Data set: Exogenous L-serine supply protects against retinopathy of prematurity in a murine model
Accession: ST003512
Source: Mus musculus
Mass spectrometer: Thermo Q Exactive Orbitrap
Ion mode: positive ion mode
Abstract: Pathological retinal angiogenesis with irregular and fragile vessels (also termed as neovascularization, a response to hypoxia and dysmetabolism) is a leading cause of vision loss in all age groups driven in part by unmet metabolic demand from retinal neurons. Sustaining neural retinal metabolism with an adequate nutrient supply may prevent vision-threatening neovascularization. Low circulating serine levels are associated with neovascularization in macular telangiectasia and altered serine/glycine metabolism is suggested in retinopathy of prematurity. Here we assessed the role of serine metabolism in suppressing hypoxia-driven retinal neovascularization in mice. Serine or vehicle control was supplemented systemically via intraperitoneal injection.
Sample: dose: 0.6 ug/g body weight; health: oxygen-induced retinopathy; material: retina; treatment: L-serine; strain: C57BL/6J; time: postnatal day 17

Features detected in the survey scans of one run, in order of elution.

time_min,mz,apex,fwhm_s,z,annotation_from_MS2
12.87,118.0610,2.9e7,10,1,
12.89,216.0623,2.0e6,8,1,
12.89,152.0483,1.8e6,10,-,
12.94,160.1079,1.5e6,9,1,
13.01,160.1326,5.3e7,16,1,C8H18NO2+
13.01,168.0683,3.6e5,33,-,
13.05,229.1174,1.6e6,12,1,
13.07,142.0260,8.1e6,12,1,
13.07,283.0443,1.2e6,9,1,
13.07,160.1691,3.8e5,5,-,
13.09,176.1023,8.5e6,11,1,
13.09,159.0759,7.6e6,11,1,
13.09,113.0709,7.2e5,9,-,
13.16,104.0901,8.2e5,5,1,
13.16,87.0592,3.4e5,7,-,
13.18,79.0421,5.8e5,12,1,
13.21,104.0707,1.2e8,12,1,
13.21,87.0443,4.5e7,12,1,
13.21,86.0604,4.1e7,12,1,
13.21,105.0739,5.5e6,12,1,
13.21,69.0340,5.3e6,12,1,
13.21,88.0477,2.1e6,12,1,
13.21,68.0500,1.2e6,12,1,
13.21,80.0499,1.1e6,12,1,
13.25,86.0460,4.8e5,12,-,
13.27,104.0520,8.7e5,8,1,
13.27,104.0903,7.5e5,7,-,
13.36,427.0939,6.9e5,8,1,
13.36,104.0514,3.7e5,12,-,
13.40,175.0820,3.5e5,8,1,
13.45,118.0862,1.2e7,9,1,
13.45,101.0599,3.3e6,9,1,
13.45,100.0760,2.3e6,9,1,
13.45,291.1288,6.6e5,8,1,
13.45,119.0895,6.4e5,8,1,
13.54,184.1183,1.0e6,10,-,
13.54,206.0545,6.7e5,49,-,
13.56,367.1380,8.2e6,23,1,
13.56,427.1049,6.1e5,24,1,
13.59,184.1165,8.1e5,7,1,
13.59,104.1072,6.4e5,32,1,
13.61,98.9845,1.1e6,15,-,
13.61,185.0699,5.5e5,23,-,
13.63,184.0726,1.9e8,24,1,C5H15NO4P+
13.63,86.0968,1.6e6,25,1,
13.65,262.0496,5.1e6,37,-,
13.65,613.1579,4.9e6,8,1,
13.65,307.0821,3.7e6,8,2,
13.65,124.9997,2.5e6,23,-,
13.65,286.0860,5.0e5,25,1,
13.68,184.0273,1.5e6,12,1,
13.70,184.1196,7.3e5,5,1,
13.74,184.0275,1.1e6,21,1,
13.76,98.9844,8.5e5,13,-,
13.78,146.0920,9.6e5,19,-,
13.81,227.1130,3.4e6,10,1,Carnosine; C9H14N4O3 [M+H]+
13.81,184.1186,9.2e5,6,-,
13.81,444.0303,3.5e5,11,1,
13.83,223.0738,4.1e5,11,1,
13.87,184.0283,7.1e5,8,-,
14.06,399.1432,7.4e5,22,1,
14.24,114.0914,4.6e5,110,-,
14.26,276.1543,5.3e5,9,1,
14.81,464.0800,1.0e6,7,1,
15.54,114.0662,6.0e5,290,-,
15.56,367.1331,3.2e6,10,1,
15.59,322.0757,1.6e7,9,1,C11H16NO10+
15.59,344.0575,9.2e6,10,1,
15.59,360.0312,3.0e6,12,1,
15.59,304.0652,2.1e6,9,1,
15.59,665.1264,1.6e6,9,1,C22H30N2NaO20+
15.59,194.0441,1.0e6,9,1,
15.59,276.0704,9.0e5,9,1,
15.59,212.0546,7.1e5,9,1,
15.59,286.0547,5.2e5,9,1,
15.59,114.0914,4.7e5,46,-,
15.59,258.0599,4.5e5,9,1,
15.62,122.0811,4.8e5,465,1,
15.62,168.0684,3.3e5,283,-,
16.68,257.9318,2.8e6,18,1,
16.68,262.8872,6.7e5,25,-,
16.68,165.0209,5.5e5,259,-,
16.68,189.0571,3.9e5,290,-,
17.09,242.6411,8.2e5,19,2,
17.87,134.1172,6.6e5,19,1,
18.14,104.0875,1.1e6,8,-,
18.14,104.1259,8.6e5,5,-,
18.19,104.1266,8.9e5,8,-,
18.23,105.1040,4.2e5,9,-,
18.25,104.1260,1.3e6,9,-,
18.31,104.1070,1.2e8,29,1,
18.34,105.1103,7.0e6,29,1,
18.36,104.1261,1.4e6,9,1,
18.38,104.0875,1.3e6,13,-,
18.46,137.0705,1.2e6,19,1,
18.46,104.1263,1.0e6,9,-,
18.49,104.0874,9.5e5,6,1,
18.51,104.0883,6.6e5,6,1,
18.57,104.0879,8.1e5,13,-,
18.63,104.0878,6.0e5,12,-,
